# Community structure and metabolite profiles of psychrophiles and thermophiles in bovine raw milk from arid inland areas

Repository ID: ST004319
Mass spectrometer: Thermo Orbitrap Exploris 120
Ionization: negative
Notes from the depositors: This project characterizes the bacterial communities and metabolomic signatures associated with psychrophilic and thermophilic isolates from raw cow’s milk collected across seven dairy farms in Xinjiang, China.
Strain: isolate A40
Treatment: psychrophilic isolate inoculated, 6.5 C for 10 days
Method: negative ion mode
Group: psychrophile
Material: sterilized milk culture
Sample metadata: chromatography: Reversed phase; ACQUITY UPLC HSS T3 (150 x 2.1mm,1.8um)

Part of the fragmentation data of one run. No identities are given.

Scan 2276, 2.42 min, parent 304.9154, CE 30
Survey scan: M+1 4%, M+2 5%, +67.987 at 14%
146.962 33
174.957 100

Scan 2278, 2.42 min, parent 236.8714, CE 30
93.948 39
165.102 44
219.479 48
224.363 41
236.870 100

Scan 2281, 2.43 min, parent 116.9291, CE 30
73.030 2
99.926 2
116.929 100

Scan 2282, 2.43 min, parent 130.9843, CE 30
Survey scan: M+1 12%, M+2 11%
47.586 62
70.108 53
102.989 100

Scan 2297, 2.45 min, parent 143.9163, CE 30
60.014 7
61.888 7
99.926 100
143.917 29

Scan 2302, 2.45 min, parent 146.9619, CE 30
41.376 17
44.998 32
73.045 20
98.385 21
118.967 100

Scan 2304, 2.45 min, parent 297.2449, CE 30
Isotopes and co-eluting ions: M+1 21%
65.937 31
107.996 32
126.151 29
170.855 31
212.223 28
297.246 100

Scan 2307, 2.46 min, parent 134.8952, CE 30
43.993 8
134.895 100

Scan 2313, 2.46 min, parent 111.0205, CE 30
41.999 36
111.021 100

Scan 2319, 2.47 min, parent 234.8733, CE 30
57.535 22
69.150 22
71.329 20
90.236 23
113.944 21
113.954 20
149.449 22
234.873 100

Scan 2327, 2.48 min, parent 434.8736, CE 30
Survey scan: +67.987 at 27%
103.609 33
174.957 100
224.646 32
274.150 30
313.355 35

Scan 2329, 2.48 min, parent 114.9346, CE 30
47.940 9
98.995 8
102.989 9
114.935 100

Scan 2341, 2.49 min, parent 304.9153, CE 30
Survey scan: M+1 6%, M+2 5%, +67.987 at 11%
146.962 34
174.957 100

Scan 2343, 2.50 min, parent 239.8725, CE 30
57.518 32
58.679 30
61.576 36
103.481 31
142.806 30
165.787 30
239.873 100

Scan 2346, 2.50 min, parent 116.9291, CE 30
73.030 2
99.926 2
116.929 100

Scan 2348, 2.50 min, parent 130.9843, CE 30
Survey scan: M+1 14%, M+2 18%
84.916 54
102.990 100
124.856 54

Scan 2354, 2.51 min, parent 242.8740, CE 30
53.256 39
56.836 42
86.686 42
105.109 35
111.621 37
112.578 36
133.528 41
136.651 38
242.875 100

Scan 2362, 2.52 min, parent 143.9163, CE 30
45.085 7
65.246 7
68.703 6
71.327 6
99.926 100
113.595 7
143.916 29

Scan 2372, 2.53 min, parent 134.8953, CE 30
51.422 8
81.694 8
89.807 8
134.895 100

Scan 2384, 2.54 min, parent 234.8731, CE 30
69.096 22
106.895 23
234.874 100

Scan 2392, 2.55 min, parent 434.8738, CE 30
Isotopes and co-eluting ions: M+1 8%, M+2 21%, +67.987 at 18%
61.824 19
73.193 15
80.015 17
82.724 16
125.599 18
127.789 16
174.957 100
217.368 18
235.637 17
370.006 16

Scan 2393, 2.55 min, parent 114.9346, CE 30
46.737 8
48.699 9
51.568 11
65.188 8
65.749 12
93.747 9
114.935 100

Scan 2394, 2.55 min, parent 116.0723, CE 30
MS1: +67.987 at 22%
99.926 35
116.072 100

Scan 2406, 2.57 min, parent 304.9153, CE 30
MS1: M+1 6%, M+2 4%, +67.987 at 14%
146.962 31
174.957 100

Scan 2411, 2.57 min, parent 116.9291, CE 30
73.030 2
99.926 2
116.929 100

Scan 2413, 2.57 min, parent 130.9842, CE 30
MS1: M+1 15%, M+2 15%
68.999 72
69.991 59
102.990 100

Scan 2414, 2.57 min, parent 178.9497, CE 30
42.454 87
64.052 98
73.556 100
74.329 94
150.954 92
173.659 99

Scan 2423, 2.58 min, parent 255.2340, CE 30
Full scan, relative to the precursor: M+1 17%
50.693 24
91.625 24
115.807 24
249.852 22
255.236 100

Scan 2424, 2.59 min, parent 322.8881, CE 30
60.777 79
65.140 85
79.722 100
82.262 95
104.794 78
207.886 84
270.504 99

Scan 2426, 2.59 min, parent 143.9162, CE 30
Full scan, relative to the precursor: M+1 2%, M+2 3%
99.926 100
143.916 30

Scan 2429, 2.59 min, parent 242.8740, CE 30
55.747 34
55.977 41
59.302 41
64.709 51
66.132 33
89.634 40
231.578 39
242.874 100

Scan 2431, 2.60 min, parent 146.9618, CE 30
44.998 45
59.014 5
99.009 4
102.934 12
103.041 4
118.967 100
130.941 22
146.962 15

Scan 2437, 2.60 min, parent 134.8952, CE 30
70.089 7
134.895 100

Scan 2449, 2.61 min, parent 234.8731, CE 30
121.932 24
148.013 25
164.969 27
174.097 21
234.874 100

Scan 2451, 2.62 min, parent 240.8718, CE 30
187.449 2
240.872 100

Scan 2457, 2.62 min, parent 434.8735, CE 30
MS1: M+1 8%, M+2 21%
89.414 15
90.695 14
174.957 100

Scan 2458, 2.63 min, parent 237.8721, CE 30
54.369 23
67.755 24
70.296 20
91.536 21
109.164 23
118.233 21
119.198 21
148.998 22
151.419 22
180.807 21
237.873 100

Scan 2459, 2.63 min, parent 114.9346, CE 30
74.739 13
83.498 14
99.571 12
113.356 12
114.935 100

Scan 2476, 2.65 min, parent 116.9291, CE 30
73.030 2
99.926 2
116.929 100

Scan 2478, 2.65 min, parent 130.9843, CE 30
55.229 38
88.041 41
102.989 100

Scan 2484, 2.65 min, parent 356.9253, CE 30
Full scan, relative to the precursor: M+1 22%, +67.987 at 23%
53.866 100
90.619 79
91.185 91
231.229 92
286.528 93

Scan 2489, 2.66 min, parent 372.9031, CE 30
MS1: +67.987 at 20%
90.375 47
103.462 48
110.609 52
111.718 57
168.933 56
174.957 100
178.466 48

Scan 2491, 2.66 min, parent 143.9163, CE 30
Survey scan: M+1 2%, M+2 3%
99.926 100
143.916 29

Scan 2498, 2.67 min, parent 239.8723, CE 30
80.435 35
108.962 34
114.790 33
139.744 29
239.872 100

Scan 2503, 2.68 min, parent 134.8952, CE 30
41.594 6
42.067 6
65.139 6
126.198 6
134.895 100

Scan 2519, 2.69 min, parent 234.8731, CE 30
50.654 29
54.982 30
82.689 28
88.786 30
125.190 30
234.875 100

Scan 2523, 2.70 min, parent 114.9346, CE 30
46.597 9
59.616 9
75.621 10
95.191 10
102.990 10
114.935 100

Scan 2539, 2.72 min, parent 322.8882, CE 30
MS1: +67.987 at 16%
75.574 62
92.850 62
160.607 67
174.957 100
308.180 58

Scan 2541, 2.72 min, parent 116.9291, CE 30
73.030 2
99.926 2
116.929 100

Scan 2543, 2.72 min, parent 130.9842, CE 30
57.655 58
84.992 64
92.132 70
101.630 63
102.989 100

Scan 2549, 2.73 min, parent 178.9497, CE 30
44.999 46
48.533 54
79.283 48
79.428 44
84.424 44
92.190 44
149.349 42
150.955 100
172.707 40
177.428 41

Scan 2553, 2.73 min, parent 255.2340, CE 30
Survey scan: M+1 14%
57.713 24
103.007 26
127.355 23
139.514 21
255.235 100

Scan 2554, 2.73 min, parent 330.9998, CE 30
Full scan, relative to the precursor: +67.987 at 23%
63.394 89
72.398 88
89.008 98
103.207 100
159.762 93
252.079 96
273.769 99

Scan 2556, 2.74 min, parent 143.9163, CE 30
99.926 100
143.916 26

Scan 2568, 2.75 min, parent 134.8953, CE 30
108.299 7
134.895 100

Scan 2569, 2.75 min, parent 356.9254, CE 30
51.911 83
61.795 84
67.280 94
98.591 91
141.292 100
165.367 88

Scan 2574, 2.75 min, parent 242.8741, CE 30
78.129 40
242.874 100

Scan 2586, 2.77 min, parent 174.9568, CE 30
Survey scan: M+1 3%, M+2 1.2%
44.998 21
118.967 7
146.962 100
174.957 8

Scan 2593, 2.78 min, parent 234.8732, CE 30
58.815 28
77.562 30
224.319 29
234.874 100

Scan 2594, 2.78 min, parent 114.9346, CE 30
55.814 10
58.256 10
102.990 10
114.935 100

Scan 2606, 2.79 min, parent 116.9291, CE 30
73.030 2
99.926 2
116.929 100

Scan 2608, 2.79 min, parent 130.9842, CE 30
73.030 44
102.990 100
128.994 43

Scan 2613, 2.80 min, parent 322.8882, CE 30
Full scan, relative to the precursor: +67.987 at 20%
91.993 92
115.347 92
160.767 97
266.652 96
271.973 92
316.287 100
